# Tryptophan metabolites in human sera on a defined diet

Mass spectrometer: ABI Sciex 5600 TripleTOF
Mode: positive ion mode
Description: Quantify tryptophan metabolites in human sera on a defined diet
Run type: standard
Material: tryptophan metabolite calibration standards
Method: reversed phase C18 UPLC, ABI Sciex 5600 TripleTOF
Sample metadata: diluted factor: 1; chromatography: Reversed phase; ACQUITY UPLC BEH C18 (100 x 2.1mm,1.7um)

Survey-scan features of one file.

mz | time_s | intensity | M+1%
128.120 | 106 | 8.1e1 | -
127.064 | 106 | 8.1e1 | -
176.031 | 106 | 7.3e1 | -
109.075 | 106 | 7.1e1 | -
182.084 | 106 | 6.6e1 | -
142.002 | 106 | 6.2e1 | -
107.058 | 106 | 5.6e1 | -
223.932 | 108 | 1.3e2 | -
169.116 | 108 | 1.1e2 | -
221.177 | 108 | 1.1e2 | -
141.111 | 108 | 7.7e1 | -
160.019 | 108 | 3.2e1 | -
191.129 | 111 | 7.2e1 | -
131.943 | 115 | 1.2e2 | -
173.148 | 115 | 5.4e1 | -
169.111 | 117 | 1.9e2 | -
281.086 | 117 | 1.2e2 | -
137.074 | 117 | 1.2e2 | -
133.942 | 117 | 1.2e2 | -
199.192 | 117 | 1.1e2 | -
234.890 | 117 | 1.0e2 | -
245.158 | 117 | 7.2e1 | -
238.961 | 117 | 7.1e1 | -
119.098 | 117 | 5.8e1 | -
185.211 | 117 | 5.6e1 | -
133.114 | 117 | 4.7e1 | -
135.940 | 117 | 4.6e1 | -
100.121 | 120 | 5.3e1 | -
244.000 | 122 | 1.9e2 | -
202.131 | 122 | 1.4e2 | -
385.361 | 122 | 1.1e2 | -
193.937 | 122 | 6.7e1 | -
96.670 | 122 | 5.0e1 | -
147.078 | 124 | 1.9e2 | -
139.977 | 124 | 9.8e1 | -
181.000 | 124 | 9.1e1 | -
219.925 | 124 | 9.0e1 | -
167.126 | 124 | 8.2e1 | -
188.112 | 124 | 7.8e1 | -
95.980 | 124 | 6.9e1 | -
77.044 | 124 | 6.9e1 | -
279.195 | 124 | 6.1e1 | -
123.128 | 124 | 5.8e1 | -
235.197 | 127 | 2.3e2 | -
220.138 | 127 | 2.2e2 | -
121.112 | 127 | 2.2e2 | -
271.296 | 127 | 2.1e2 | -
154.102 | 127 | 1.7e2 | -
132.079 | 127 | 1.7e2 | -
143.048 | 127 | 1.6e2 | -
172.009 | 127 | 1.4e2 | -
153.143 | 127 | 1.4e2 | -
218.132 | 127 | 1.3e2 | -
102.963 | 127 | 1.3e2 | -
111.090 | 127 | 1.1e2 | -
355.156 | 127 | 1.1e2 | -
163.056 | 127 | 1.1e2 | -
113.951 | 127 | 8.8e1 | -
175.133 | 127 | 8.6e1 | -
115.063 | 127 | 8.1e1 | -
107.058 | 127 | 7.8e1 | -
165.108 | 127 | 7.4e1 | -
178.022 | 129 | 1.6e2 | -
195.140 | 129 | 1.4e2 | -
223.971 | 129 | 9.7e1 | -
116.984 | 129 | 9.0e1 | -
143.004 | 129 | 8.5e1 | -
195.196 | 129 | 5.3e1 | -
97.073 | 129 | 5.3e1 | -
223.933 | 131 | 1.2e2 | -
143.121 | 131 | 5.1e1 | -
181.952 | 136 | 2.3e2 | -
171.097 | 136 | 2.3e2 | -
184.905 | 136 | 2.0e2 | -
341.139 | 136 | 2.0e2 | -
371.368 | 136 | 2.0e2 | -
229.244 | 136 | 1.9e2 | -
169.214 | 136 | 1.8e2 | -
140.977 | 136 | 1.7e2 | -
147.128 | 136 | 1.6e2 | -
211.168 | 136 | 1.6e2 | -
137.077 | 136 | 1.6e2 | -
381.329 | 136 | 1.6e2 | -
194.139 | 136 | 1.6e2 | -
151.127 | 136 | 1.5e2 | -
141.178 | 136 | 1.5e2 | -
213.911 | 136 | 1.4e2 | -
143.096 | 136 | 1.3e2 | -
147.058 | 136 | 1.2e2 | -
349.333 | 136 | 1.2e2 | -
177.074 | 136 | 1.1e2 | -
173.981 | 136 | 1.0e2 | -
168.083 | 136 | 9.9e1 | -
81.944 | 136 | 9.5e1 | -
119.097 | 136 | 9.3e1 | -
160.112 | 136 | 8.9e1 | -
146.971 | 136 | 8.6e1 | -
213.148 | 136 | 8.3e1 | -
135.094 | 136 | 8.2e1 | -
183.952 | 136 | 6.9e1 | -
268.138 | 136 | 6.9e1 | -
99.956 | 136 | 6.8e1 | -
176.110 | 136 | 6.7e1 | -
130.021 | 136 | 6.4e1 | -
142.138 | 136 | 6.4e1 | -
177.002 | 138 | 2.3e2 | -
275.923 | 138 | 2.3e2 | -
129.984 | 138 | 2.2e2 | -
383.342 | 138 | 2.0e2 | -
185.005 | 138 | 1.7e2 | -
391.333 | 138 | 1.7e2 | -
113.143 | 138 | 1.3e2 | -
116.937 | 138 | 9.3e1 | -
270.309 | 138 | 9.2e1 | -
85.035 | 138 | 7.6e1 | -
72.086 | 138 | 5.9e1 | -
156.081 | 138 | 5.8e1 | -
70.070 | 138 | 5.2e1 | -
57.938 | 138 | 4.5e1 | -
207.973 | 140 | 2.2e2 | -
215.995 | 140 | 2.2e2 | -
246.891 | 140 | 2.2e2 | -
172.115 | 140 | 2.1e2 | -
236.197 | 140 | 2.0e2 | -
118.949 | 140 | 2.0e2 | -
193.144 | 140 | 1.9e2 | -
144.974 | 140 | 1.9e2 | -
179.126 | 140 | 1.9e2 | -
358.247 | 140 | 1.9e2 | -
196.909 | 140 | 1.8e2 | -
153.071 | 140 | 1.8e2 | -
101.949 | 140 | 1.8e2 | -
132.000 | 140 | 1.7e2 | -
96.053 | 140 | 1.7e2 | -
223.195 | 140 | 1.7e2 | -
155.987 | 140 | 1.6e2 | -
230.128 | 140 | 1.6e2 | -
367.344 | 140 | 1.6e2 | -
119.966 | 140 | 1.5e2 | -
141.082 | 140 | 1.5e2 | -
120.093 | 140 | 1.5e2 | -
187.978 | 140 | 1.5e2 | -
158.098 | 140 | 1.4e2 | -
129.066 | 140 | 1.3e2 | -
245.922 | 140 | 1.3e2 | -
197.931 | 140 | 1.3e2 | -
227.165 | 140 | 1.2e2 | -
218.953 | 140 | 1.2e2 | -
257.281 | 140 | 1.2e2 | -
148.950 | 140 | 1.1e2 | -
177.183 | 140 | 1.1e2 | -
436.406 | 140 | 1.1e2 | -
174.001 | 140 | 1.1e2 | -
124.052 | 140 | 1.0e2 | -
189.886 | 140 | 9.6e1 | -
184.981 | 140 | 9.5e1 | -
147.038 | 140 | 8.9e1 | -
149.147 | 140 | 8.5e1 | -
86.103 | 140 | 8.4e1 | -
105.944 | 140 | 8.0e1 | -
242.285 | 140 | 7.6e1 | -
235.233 | 140 | 7.5e1 | -
84.088 | 140 | 6.0e1 | -
183.136 | 143 | 1.1e2 | -
82.020 | 143 | 7.4e1 | -
125.109 | 143 | 7.4e1 | -
159.130 | 143 | 6.3e1 | -
71.054 | 143 | 6.1e1 | -
210.138 | 143 | 4.9e1 | -
165.112 | 145 | 1.7e2 | -
392.334 | 145 | 1.4e2 | -
88.082 | 145 | 1.1e2 | -
95.057 | 145 | 8.2e1 | -
167.127 | 145 | 6.6e1 | -
150.091 | 145 | 6.3e1 | -
79.005 | 145 | 5.2e1 | -
115.065 | 150 | 1.2e2 | -
217.028 | 154 | 1.3e2 | -
180.084 | 157 | 1.8e2 | -
276.941 | 157 | 1.2e2 | -
166.104 | 157 | 9.9e1 | -
103.969 | 157 | 9.6e1 | -
184.117 | 157 | 7.8e1 | -
256.926 | 157 | 7.1e1 | -
191.127 | 157 | 6.4e1 | -
157.145 | 157 | 6.0e1 | -
175.057 | 157 | 5.8e1 | -
225.150 | 157 | 5.8e1 | -
172.152 | 157 | 5.6e1 | -
105.965 | 157 | 5.0e1 | -
185.114 | 159 | 2.0e2 | -
195.143 | 159 | 1.9e2 | -
373.146 | 159 | 1.7e2 | -
355.116 | 159 | 1.6e2 | -
367.351 | 159 | 1.6e2 | -
297.295 | 159 | 1.6e2 | -
221.178 | 159 | 1.5e2 | -
152.084 | 159 | 1.5e2 | -
327.119 | 159 | 1.2e2 | -
202.128 | 159 | 1.2e2 | -
148.951 | 159 | 1.2e2 | -
183.950 | 159 | 1.2e2 | -
230.918 | 159 | 1.2e2 | -
170.100 | 159 | 1.1e2 | -
243.995 | 159 | 1.0e2 | -
123.093 | 159 | 9.0e1 | -
217.183 | 159 | 7.3e1 | -
137.109 | 159 | 6.8e1 | -
195.196 | 159 | 6.6e1 | -
143.007 | 159 | 6.5e1 | -
154.071 | 159 | 5.5e1 | -
98.068 | 161 | 5.9e1 | -
181.003 | 161 | 4.6e1 | -
81.039 | 161 | 4.1e1 | -
177.073 | 163 | 6.3e1 | -
143.095 | 166 | 1.1e2 | -
183.120 | 166 | 6.5e1 | -
128.046 | 168 | 7.2e1 | -
187.982 | 170 | 8.4e1 | -
121.076 | 170 | 6.8e1 | -
84.088 | 170 | 4.1e1 | -
194.140 | 173 | 2.0e2 | -
130.098 | 173 | 1.9e2 | -
355.157 | 173 | 1.9e2 | -
223.091 | 173 | 1.8e2 | -
141.996 | 173 | 1.7e2 | -
253.210 | 173 | 1.4e2 | -
245.918 | 173 | 1.3e2 | -
133.963 | 173 | 1.3e2 | -
260.968 | 173 | 1.3e2 | -
163.093 | 173 | 1.2e2 | -
119.099 | 173 | 1.1e2 | -
180.125 | 173 | 1.1e2 | -
141.106 | 173 | 1.0e2 | -
165.107 | 173 | 1.0e2 | -
192.970 | 173 | 9.0e1 | -
139.091 | 173 | 8.8e1 | -
225.935 | 173 | 8.5e1 | -
168.120 | 173 | 8.4e1 | -
125.998 | 173 | 8.4e1 | -
96.668 | 173 | 8.4e1 | -
234.890 | 173 | 8.0e1 | -
182.086 | 173 | 7.9e1 | -
223.196 | 173 | 7.8e1 | -
133.113 | 173 | 7.1e1 | -
169.102 | 173 | 6.8e1 | -
128.119 | 173 | 6.6e1 | -
179.091 | 173 | 6.5e1 | -
116.983 | 175 | 1.7e2 | -
127.985 | 175 | 1.2e2 | -
79.060 | 175 | 5.0e1 | -
150.043 | 175 | 4.3e1 | -
163.957 | 177 | 2.0e2 | -
143.048 | 177 | 1.9e2 | -
178.141 | 177 | 1.6e2 | -
148.108 | 177 | 1.6e2 | -
385.356 | 177 | 1.5e2 | -
172.151 | 177 | 1.5e2 | -
260.917 | 177 | 1.3e2 | -
200.098 | 177 | 1.3e2 | -
214.135 | 177 | 1.2e2 | -
176.999 | 177 | 1.2e2 | -
171.164 | 177 | 1.1e2 | -
120.091 | 177 | 1.1e2 | -
137.078 | 177 | 1.1e2 | -
215.997 | 180 | 1.1e2 | -
257.280 | 180 | 9.0e1 | -
80.030 | 180 | 6.8e1 | -
135.130 | 180 | 6.0e1 | -
130.171 | 182 | 1.1e2 | -
173.981 | 182 | 5.2e1 | -
118.975 | 182 | 5.1e1 | -
149.967 | 182 | 4.8e1 | -
117.068 | 184 | 2.0e2 | -
105.944 | 184 | 4.8e1 | -
73.070 | 184 | 4.3e1 | -
156.117 | 186 | 2.0e2 | -
140.084 | 186 | 1.9e2 | -
218.133 | 186 | 1.8e2 | -
100.084 | 186 | 1.6e2 | -
147.058 | 186 | 1.5e2 | -
94.074 | 186 | 1.4e2 | -
236.202 | 186 | 1.4e2 | -
103.965 | 186 | 1.3e2 | -
143.950 | 186 | 1.2e2 | -
196.910 | 186 | 1.2e2 | -
75.950 | 186 | 9.9e1 | -
253.937 | 186 | 9.3e1 | -
83.946 | 186 | 9.0e1 | -
156.083 | 186 | 7.4e1 | -
137.978 | 186 | 7.0e1 | -
291.898 | 186 | 5.1e1 | -
84.003 | 189 | 1.7e2 | -
225.937 | 189 | 1.3e2 | -
133.041 | 189 | 9.1e1 | -
98.068 | 189 | 8.8e1 | -
68.998 | 189 | 8.5e1 | -
115.086 | 189 | 5.1e1 | -
100.120 | 189 | 4.8e1 | -
203.076 | 191 | 2.4e2 | -
151.937 | 191 | 2.3e2 | -
108.054 | 191 | 2.2e2 | -
214.921 | 191 | 2.1e2 | -
162.991 | 191 | 2.0e2 | -
199.192 | 191 | 2.0e2 | -
100.941 | 191 | 1.9e2 | -
144.117 | 191 | 1.9e2 | -
139.977 | 191 | 1.8e2 | -
239.263 | 191 | 1.8e2 | -
152.084 | 191 | 1.7e2 | -
126.067 | 191 | 1.7e2 | -
158.098 | 191 | 1.7e2 | -
131.964 | 191 | 1.6e2 | -
102.962 | 191 | 1.5e2 | -
146.947 | 191 | 1.5e2 | -
183.126 | 191 | 1.5e2 | -
79.005 | 191 | 1.4e2 | -
91.512 | 191 | 1.2e2 | -
100.048 | 191 | 1.2e2 | -
95.093 | 191 | 1.2e2 | -
211.133 | 191 | 1.1e2 | -
144.998 | 191 | 1.1e2 | -
109.038 | 191 | 1.1e2 | -
167.971 | 191 | 9.9e1 | -
218.954 | 191 | 9.5e1 | -
53.943 | 191 | 9.0e1 | -
181.000 | 191 | 8.5e1 | -
82.020 | 191 | 8.1e1 | -
145.049 | 191 | 8.1e1 | -
150.144 | 191 | 7.8e1 | -
115.016 | 191 | 7.5e1 | -
77.946 | 191 | 7.3e1 | -
116.081 | 191 | 7.1e1 | -
155.198 | 191 | 6.2e1 | -
159.130 | 193 | 5.4e1 | -
56.945 | 198 | 5.4e1 | -
168.084 | 198 | 5.3e1 | -
125.110 | 200 | 1.5e2 | -
192.969 | 203 | 7.3e1 | -
209.114 | 203 | 7.2e1 | -
172.881 | 203 | 4.4e1 | -
172.995 | 205 | 2.4e2 | -
137.077 | 205 | 2.2e2 | -
194.139 | 205 | 2.2e2 | -
181.106 | 205 | 2.1e2 | -
145.064 | 205 | 2.0e2 | -
132.079 | 205 | 2.0e2 | -
253.986 | 205 | 1.9e2 | -
141.994 | 205 | 1.8e2 | -
135.056 | 205 | 1.7e2 | -
210.961 | 205 | 1.6e2 | -
162.990 | 205 | 1.5e2 | -
193.939 | 205 | 1.4e2 | -
223.195 | 205 | 1.4e2 | -
88.083 | 205 | 1.4e2 | -
144.115 | 205 | 1.2e2 | -
143.121 | 205 | 1.2e2 | -
104.018 | 205 | 1.2e2 | -
107.059 | 205 | 1.1e2 | -
124.097 | 205 | 1.0e2 | -
278.941 | 205 | 1.0e2 | -
177.074 | 205 | 9.9e1 | -
104.080 | 205 | 9.5e1 | -
230.916 | 205 | 9.4e1 | -
114.066 | 205 | 9.4e1 | -
268.139 | 205 | 9.3e1 | -
392.336 | 205 | 9.2e1 | -
135.939 | 205 | 6.7e1 | -
260.918 | 205 | 6.7e1 | -
144.995 | 205 | 5.6e1 | -
245.920 | 207 | 1.1e2 | -
185.113 | 207 | 9.7e1 | -
148.951 | 209 | 2.3e2 | -
339.313 | 209 | 1.9e2 | -
165.110 | 209 | 1.9e2 | -
201.106 | 209 | 1.8e2 | -
355.152 | 209 | 1.7e2 | -
181.952 | 209 | 1.7e2 | -
167.125 | 209 | 1.5e2 | -
293.891 | 209 | 1.5e2 | -
260.969 | 209 | 1.4e2 | -
201.031 | 209 | 1.4e2 | -
197.984 | 209 | 1.4e2 | -
197.936 | 209 | 1.3e2 | -
290.894 | 209 | 1.2e2 | -
384.350 | 209 | 1.1e2 | -
111.127 | 209 | 1.1e2 | -
281.084 | 209 | 1.1e2 | -
227.165 | 209 | 9.6e1 | -
179.128 | 209 | 8.9e1 | -
139.089 | 209 | 8.2e1 | -
145.148 | 209 | 5.6e1 | -
105.043 | 209 | 4.7e1 | -
247.922 | 214 | 2.1e2 | -
176.998 | 214 | 2.0e2 | -
121.039 | 214 | 1.9e2 | -
111.054 | 214 | 1.8e2 | -
129.066 | 214 | 1.6e2 | -
133.114 | 214 | 1.6e2 | -
221.179 | 214 | 1.6e2 | -
